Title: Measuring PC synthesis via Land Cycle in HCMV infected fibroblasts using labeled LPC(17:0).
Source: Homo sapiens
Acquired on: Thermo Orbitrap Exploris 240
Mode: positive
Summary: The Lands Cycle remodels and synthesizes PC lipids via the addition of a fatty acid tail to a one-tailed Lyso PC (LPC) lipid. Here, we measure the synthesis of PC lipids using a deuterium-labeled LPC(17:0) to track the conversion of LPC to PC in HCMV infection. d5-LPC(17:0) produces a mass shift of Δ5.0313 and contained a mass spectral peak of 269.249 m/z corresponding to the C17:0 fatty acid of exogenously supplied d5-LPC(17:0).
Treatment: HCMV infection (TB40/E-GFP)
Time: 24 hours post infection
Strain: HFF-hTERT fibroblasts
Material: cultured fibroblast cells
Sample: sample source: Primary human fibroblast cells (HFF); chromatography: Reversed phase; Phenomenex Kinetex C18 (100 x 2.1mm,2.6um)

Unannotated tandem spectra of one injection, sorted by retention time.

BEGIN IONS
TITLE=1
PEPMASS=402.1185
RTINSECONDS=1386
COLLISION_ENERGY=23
60.214 803
63.273 786
72.006 776
87.834 857
92.906 761
96.443 841
132.325 756
143.785 711
174.782 805
192.126 999
END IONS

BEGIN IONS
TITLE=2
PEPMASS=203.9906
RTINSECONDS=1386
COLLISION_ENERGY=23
50.070 180
181.010 177
203.991 999
END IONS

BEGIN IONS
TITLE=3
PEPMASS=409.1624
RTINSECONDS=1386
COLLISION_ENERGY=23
72.881 174
130.898 194
141.036 204
179.083 177
202.066 298
409.162 999
END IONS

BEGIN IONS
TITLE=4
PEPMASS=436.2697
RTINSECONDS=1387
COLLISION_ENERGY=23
63.950 999
102.051 935
165.179 771
318.714 872
336.168 950
END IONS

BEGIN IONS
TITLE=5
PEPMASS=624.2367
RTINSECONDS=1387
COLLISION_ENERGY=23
126.017 882
202.152 872
265.758 842
293.919 999
382.243 811
END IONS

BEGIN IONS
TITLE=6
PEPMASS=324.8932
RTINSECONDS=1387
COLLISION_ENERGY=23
54.779 741
58.668 811
66.796 786
73.638 769
74.374 685
120.687 710
123.948 809
128.696 685
131.314 660
138.437 782
172.043 999
176.118 764
201.491 722
207.273 681
251.336 766
END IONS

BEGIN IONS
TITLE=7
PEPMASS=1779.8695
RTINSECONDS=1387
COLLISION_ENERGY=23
202.089 999
262.489 599
374.240 577
446.505 511
END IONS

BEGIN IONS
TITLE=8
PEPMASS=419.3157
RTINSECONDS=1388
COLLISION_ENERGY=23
66.997 794
73.066 933
74.971 818
97.913 791
97.977 999
183.111 797
341.664 996
END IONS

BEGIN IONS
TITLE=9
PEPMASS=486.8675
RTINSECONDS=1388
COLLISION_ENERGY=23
112.052 911
176.851 999
286.074 895
329.839 858
346.212 796
END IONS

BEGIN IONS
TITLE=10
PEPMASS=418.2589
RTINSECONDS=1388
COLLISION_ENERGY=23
52.007 910
52.994 792
55.925 999
68.886 998
94.104 944
397.375 900
END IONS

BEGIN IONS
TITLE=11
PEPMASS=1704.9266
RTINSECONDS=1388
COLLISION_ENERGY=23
188.443 808
201.068 876
202.273 863
203.294 870
307.432 828
439.961 969
448.484 883
449.019 914
498.792 999
588.546 859
607.085 882
636.605 891
731.396 916
1133.563 972
END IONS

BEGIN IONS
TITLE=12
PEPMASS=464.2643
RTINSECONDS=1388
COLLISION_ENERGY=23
63.132 859
116.074 931
153.576 999
154.405 886
322.274 995
END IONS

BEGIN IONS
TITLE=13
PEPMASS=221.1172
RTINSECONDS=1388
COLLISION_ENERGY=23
56.261 76
57.703 96
68.975 74
73.591 93
77.812 80
90.977 322
113.734 73
129.565 71
203.406 73
221.117 999
END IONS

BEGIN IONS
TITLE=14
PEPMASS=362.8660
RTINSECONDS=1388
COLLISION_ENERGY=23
60.302 709
63.544 620
71.650 657
77.855 825
123.224 658
168.756 636
196.499 676
233.056 999
307.072 681
END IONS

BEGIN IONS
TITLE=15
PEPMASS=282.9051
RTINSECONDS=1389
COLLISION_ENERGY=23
55.047 905
62.960 999
90.013 844
104.945 876
147.826 839
148.819 918
155.018 879
172.854 885
222.166 968
END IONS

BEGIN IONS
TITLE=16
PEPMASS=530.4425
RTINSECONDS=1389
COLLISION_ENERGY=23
134.100 946
184.054 947
292.799 867
345.297 822
390.476 924
489.356 999
END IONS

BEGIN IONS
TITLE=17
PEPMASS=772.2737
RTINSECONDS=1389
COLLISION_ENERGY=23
101.147 738
106.096 622
130.381 702
207.272 656
347.741 999
696.293 722
END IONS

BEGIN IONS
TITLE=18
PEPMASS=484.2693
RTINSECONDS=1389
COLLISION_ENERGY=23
171.160 408
233.784 386
368.858 411
438.287 419
484.275 999
END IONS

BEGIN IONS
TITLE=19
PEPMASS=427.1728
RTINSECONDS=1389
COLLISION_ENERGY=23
66.856 146
69.008 150
217.514 148
244.908 135
245.524 141
427.172 999
END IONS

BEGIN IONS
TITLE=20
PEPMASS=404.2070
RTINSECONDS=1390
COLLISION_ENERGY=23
58.160 791
65.531 718
67.075 860
70.631 751
96.524 718
99.694 731
116.464 721
139.772 881
190.729 899
206.855 773
246.677 752
382.343 999
END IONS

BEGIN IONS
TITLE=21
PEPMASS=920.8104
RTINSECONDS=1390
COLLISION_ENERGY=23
233.950 810
400.360 845
420.889 999
559.955 846
708.428 832
END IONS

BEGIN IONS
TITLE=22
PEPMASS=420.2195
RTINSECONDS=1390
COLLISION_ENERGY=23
59.031 846
84.046 816
149.977 920
151.875 870
247.808 999
254.304 859
296.206 855
END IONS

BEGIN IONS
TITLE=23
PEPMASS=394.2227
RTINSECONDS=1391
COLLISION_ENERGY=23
59.958 581
87.914 428
153.974 479
155.874 465
202.066 999
211.870 428
240.775 455
285.930 523
297.049 449
377.747 441
END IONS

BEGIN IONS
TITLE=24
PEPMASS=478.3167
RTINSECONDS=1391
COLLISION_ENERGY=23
63.144 967
63.191 829
66.645 827
70.093 953
70.553 999
224.704 934
350.058 870
END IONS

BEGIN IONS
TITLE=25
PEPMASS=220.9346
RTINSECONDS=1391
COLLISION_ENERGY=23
90.977 999
105.030 162
207.842 171
END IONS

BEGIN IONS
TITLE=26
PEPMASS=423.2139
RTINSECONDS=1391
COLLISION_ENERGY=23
121.887 90
140.894 92
149.001 96
190.213 103
352.167 101
423.214 999
END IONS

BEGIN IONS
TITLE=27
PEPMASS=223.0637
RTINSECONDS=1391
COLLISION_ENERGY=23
59.003 242
72.943 225
99.907 231
169.122 233
190.008 223
195.951 221
196.221 204
223.064 999
END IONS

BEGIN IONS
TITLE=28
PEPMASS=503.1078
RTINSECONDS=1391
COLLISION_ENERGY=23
149.045 276
162.996 278
194.791 280
202.152 259
281.053 320
299.062 999
347.422 251
415.036 420
466.998 259
END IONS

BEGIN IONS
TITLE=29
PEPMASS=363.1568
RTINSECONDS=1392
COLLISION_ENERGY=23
199.557 108
275.360 125
363.158 999
END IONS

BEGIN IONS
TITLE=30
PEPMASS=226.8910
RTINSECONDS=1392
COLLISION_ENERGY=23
52.956 754
53.903 719
127.994 647
188.940 657
202.066 999
226.891 949
END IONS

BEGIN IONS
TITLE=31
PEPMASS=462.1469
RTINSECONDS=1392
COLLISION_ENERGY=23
180.022 788
183.945 775
220.249 803
259.262 758
277.902 835
297.220 863
362.216 999
423.199 904
END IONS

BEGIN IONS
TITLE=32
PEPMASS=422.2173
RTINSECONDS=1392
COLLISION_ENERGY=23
158.077 886
188.104 999
200.806 892
289.986 845
415.010 774
END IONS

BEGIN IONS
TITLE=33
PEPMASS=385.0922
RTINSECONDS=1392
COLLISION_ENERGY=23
96.898 60
156.187 66
250.862 65
343.972 69
385.092 999
END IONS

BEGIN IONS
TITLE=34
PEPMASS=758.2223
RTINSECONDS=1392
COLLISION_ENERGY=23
149.045 77
167.056 66
184.073 94
216.792 38
221.085 176
225.044 111
239.095 187
281.051 272
295.104 62
299.062 999
341.018 87
355.070 412
359.028 310
415.036 314
429.089 508
503.107 453
758.222 58
END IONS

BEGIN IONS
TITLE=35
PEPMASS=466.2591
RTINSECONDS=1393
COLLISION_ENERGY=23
58.976 926
99.879 893
279.929 857
283.323 881
283.766 999
296.702 956
316.725 884
371.686 967
388.943 903
END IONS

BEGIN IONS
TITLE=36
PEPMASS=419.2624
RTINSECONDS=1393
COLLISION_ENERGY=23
152.836 477
202.089 999
350.893 628
356.290 552
END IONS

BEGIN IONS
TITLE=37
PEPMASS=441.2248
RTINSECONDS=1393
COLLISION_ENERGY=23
50.056 36
83.933 41
125.908 44
295.037 37
368.256 41
441.225 999
END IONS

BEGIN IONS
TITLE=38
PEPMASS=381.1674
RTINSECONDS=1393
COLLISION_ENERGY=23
106.083 58
155.063 55
168.068 56
173.147 62
265.106 59
297.169 65
381.167 999
END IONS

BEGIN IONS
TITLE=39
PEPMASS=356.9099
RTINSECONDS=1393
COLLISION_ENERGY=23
52.075 928
119.086 806
173.974 999
290.797 838
END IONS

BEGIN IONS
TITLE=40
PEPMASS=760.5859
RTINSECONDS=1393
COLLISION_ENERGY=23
82.945 120
87.068 108
90.977 123
136.823 114
149.046 132
160.928 140
184.074 182
209.846 155
212.843 141
238.926 115
239.094 171
240.095 209
281.051 261
283.049 227
295.103 135
299.062 999
300.063 436
301.060 552
355.070 366
357.069 353
359.029 219
361.028 211
415.036 224
417.035 467
429.089 285
430.089 320
431.088 522
504.108 205
505.105 586
641.006 122
END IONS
